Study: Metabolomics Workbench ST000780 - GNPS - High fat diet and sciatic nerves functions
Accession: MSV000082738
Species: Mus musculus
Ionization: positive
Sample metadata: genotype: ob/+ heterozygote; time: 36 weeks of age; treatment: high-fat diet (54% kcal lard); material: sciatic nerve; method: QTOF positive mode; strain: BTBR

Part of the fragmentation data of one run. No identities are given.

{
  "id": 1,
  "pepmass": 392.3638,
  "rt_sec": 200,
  "msms": [[59.062,664],[113.061,150],[116.967,44],[149.023,309],[150.029,157],[167.039,52],[195.038,43],[204.190,183],[205.208,73],[234.203,681],[250.192,329],[271.946,159],[271.976,67],[351.310,1000],[357.291,115],[392.363,266]]
}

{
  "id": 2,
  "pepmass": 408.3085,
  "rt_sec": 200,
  "msms": [[81.020,172],[94.027,71],[150.089,68],[164.105,73],[178.120,96],[192.136,68],[206.151,119],[220.167,113],[221.175,795],[222.183,48],[236.164,40],[248.162,52],[249.170,42],[250.178,1000],[266.174,288],[294.169,54],[362.303,216],[408.308,500]]
}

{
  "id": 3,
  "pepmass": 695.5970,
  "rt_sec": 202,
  "msms": [[217.019,240],[310.309,106],[350.306,143],[351.307,1000],[368.286,44],[411.045,478],[580.526,200],[580.550,83],[695.595,274]]
}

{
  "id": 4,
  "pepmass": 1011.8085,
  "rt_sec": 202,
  "msms": [[309.208,87],[635.516,88],[667.516,1000],[727.276,46],[727.546,85],[994.564,59],[1011.806,710]]
}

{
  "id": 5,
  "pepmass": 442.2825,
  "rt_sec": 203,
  "msms": [[155.013,77],[158.010,117],[309.212,82],[322.218,56],[323.227,1000],[324.239,167],[327.289,238],[341.235,214],[382.256,283],[384.306,293],[384.324,182],[407.268,125],[407.300,125],[425.328,128]]
}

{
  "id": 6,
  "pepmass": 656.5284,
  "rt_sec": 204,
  "msms": [[177.116,62],[219.176,75],[313.311,55],[415.249,48],[455.332,50],[583.253,141],[583.371,141],[639.316,806],[639.425,640],[639.523,89],[654.405,40],[656.526,1000]]
}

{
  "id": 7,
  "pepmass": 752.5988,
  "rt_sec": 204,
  "msms": [[206.151,43],[220.165,52],[221.174,478],[222.182,47],[249.169,71],[250.176,258],[266.172,132],[294.162,45],[362.302,144],[408.309,1000],[441.985,94],[735.550,41],[752.593,185]]
}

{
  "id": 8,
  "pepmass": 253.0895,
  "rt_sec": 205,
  "msms": [[59.063,382],[88.937,43],[116.969,724],[134.979,55],[195.036,1000],[253.091,107]]
}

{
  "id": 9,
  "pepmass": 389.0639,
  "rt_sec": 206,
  "msms": [[116.968,313],[134.979,46],[195.036,1000],[371.055,181],[389.064,65]]
}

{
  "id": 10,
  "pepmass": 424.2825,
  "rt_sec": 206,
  "msms": [[96.993,45],[133.087,185],[149.027,45],[195.029,96],[222.125,147],[237.151,549],[239.148,224],[265.152,89],[266.152,134],[323.222,181],[341.241,135],[406.255,74],[407.240,74],[407.332,120],[407.359,37],[424.284,1000]]
}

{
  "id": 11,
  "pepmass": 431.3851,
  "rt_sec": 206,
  "msms": [[116.968,276],[134.975,67],[161.035,109],[163.150,53],[173.134,61],[175.151,87],[195.036,722],[198.185,49],[209.185,40],[225.010,49],[228.197,149],[237.083,1000],[243.025,58],[244.192,108],[413.332,69],[431.389,752]]
}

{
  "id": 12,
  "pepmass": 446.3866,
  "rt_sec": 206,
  "msms": [[59.063,764],[59.888,48],[60.064,141],[244.190,39],[309.207,44],[411.306,34],[411.329,84],[428.352,34],[429.335,52],[429.360,34],[446.385,1000]]
}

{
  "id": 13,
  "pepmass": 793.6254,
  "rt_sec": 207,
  "msms": [[206.149,67],[221.178,513],[249.171,110],[250.175,352],[266.166,57],[266.182,57],[362.307,337],[408.313,1000],[793.619,697]]
}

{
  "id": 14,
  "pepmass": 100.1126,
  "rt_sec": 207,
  "msms": [[53.040,46],[55.057,1000],[83.087,686],[100.114,522]]
}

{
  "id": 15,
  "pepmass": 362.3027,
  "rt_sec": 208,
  "msms": [[85.102,76],[95.088,67],[253.262,197],[271.262,202],[327.291,1000],[345.297,849],[362.303,528]]
}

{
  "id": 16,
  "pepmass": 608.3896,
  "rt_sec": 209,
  "msms": [[155.013,33],[349.347,62],[423.385,602],[436.376,58],[487.252,105],[503.346,123],[505.263,35],[548.306,72],[590.379,220],[608.393,1000]]
}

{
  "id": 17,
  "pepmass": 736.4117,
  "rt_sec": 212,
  "msms": [[83.085,43],[100.112,1000],[184.073,152],[333.271,205],[342.301,52],[630.346,70]]
}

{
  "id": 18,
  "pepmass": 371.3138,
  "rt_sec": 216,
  "msms": [[59.063,123],[116.967,583],[134.978,86],[184.858,43],[195.035,1000],[268.263,152],[268.947,129],[310.999,122],[329.002,218],[353.043,87],[371.310,114]]
}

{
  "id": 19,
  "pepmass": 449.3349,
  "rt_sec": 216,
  "msms": [[55.056,56],[59.063,1000],[95.086,123],[116.969,441],[129.058,86],[195.038,667],[254.992,121],[330.941,229],[341.300,209],[342.307,895],[388.987,50],[389.322,199],[414.331,929],[432.328,437],[432.348,796]]
}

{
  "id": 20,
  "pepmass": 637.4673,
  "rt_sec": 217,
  "msms": [[89.060,37],[133.085,32],[177.111,32],[195.038,39],[221.147,14],[250.180,20],[279.022,38],[297.323,17],[337.025,116],[381.294,31],[397.274,26],[443.235,34],[469.113,21],[481.211,28],[496.401,36],[496.419,50],[503.304,14],[517.260,88],[547.220,15],[576.414,39],[577.231,31],[577.269,31],[581.240,268],[581.274,15],[584.940,16],[628.953,90],[628.984,70],[637.467,1000]]
}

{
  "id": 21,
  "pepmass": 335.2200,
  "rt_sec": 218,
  "msms": [[59.062,13],[95.084,11],[116.964,6],[149.021,39],[213.202,25],[300.280,20],[318.229,10],[318.293,124],[335.220,1000]]
}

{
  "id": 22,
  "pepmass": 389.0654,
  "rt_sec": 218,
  "msms": [[116.968,288],[134.979,44],[195.036,1000],[371.052,191],[389.065,47]]
}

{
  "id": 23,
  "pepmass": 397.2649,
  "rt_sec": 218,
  "msms": [[71.093,83],[88.074,46],[88.082,77],[100.114,60],[102.067,44],[113.060,41],[119.080,119],[149.022,175],[150.025,118],[195.034,122],[249.082,86],[250.078,52],[256.972,79],[277.016,245],[323.225,1000],[337.068,80],[337.246,60],[341.233,121],[379.222,64],[380.216,255],[380.226,43],[397.266,449]]
}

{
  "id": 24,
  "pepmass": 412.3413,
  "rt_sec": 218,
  "msms": [[59.064,56],[83.087,49],[100.113,1000],[148.900,49],[149.020,81],[195.035,56],[217.018,790],[218.022,683],[218.187,59],[232.984,703],[293.004,524],[324.323,228],[352.043,276],[395.396,53]]
}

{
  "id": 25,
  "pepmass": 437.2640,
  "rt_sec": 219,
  "msms": [[59.062,288],[59.073,50],[116.963,25],[149.023,79],[195.038,165],[201.043,50],[217.016,35],[256.965,352],[274.969,20],[377.049,23],[389.220,23],[402.242,47],[419.354,145],[437.270,1000]]
}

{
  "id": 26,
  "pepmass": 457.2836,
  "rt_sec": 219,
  "msms": [[323.226,1000],[341.233,124],[397.262,131],[457.286,771]]
}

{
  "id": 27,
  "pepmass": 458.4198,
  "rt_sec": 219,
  "msms": [[83.087,84],[100.112,964],[323.228,358],[324.230,1000],[342.242,104],[380.255,50],[397.259,41],[398.273,207]]
}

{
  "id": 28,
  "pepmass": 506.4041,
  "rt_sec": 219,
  "msms": [[113.060,54],[187.095,54],[196.037,67],[267.269,85],[341.304,616],[355.280,140],[359.315,328],[397.329,1000],[471.364,732],[471.399,92],[489.375,339],[506.402,397]]
}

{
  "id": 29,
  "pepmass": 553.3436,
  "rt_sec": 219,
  "msms": [[116.968,95],[195.035,1000]]
}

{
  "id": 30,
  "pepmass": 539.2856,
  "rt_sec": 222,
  "msms": [[213.007,43],[405.215,50],[405.232,224],[479.262,1000],[539.284,254]]
}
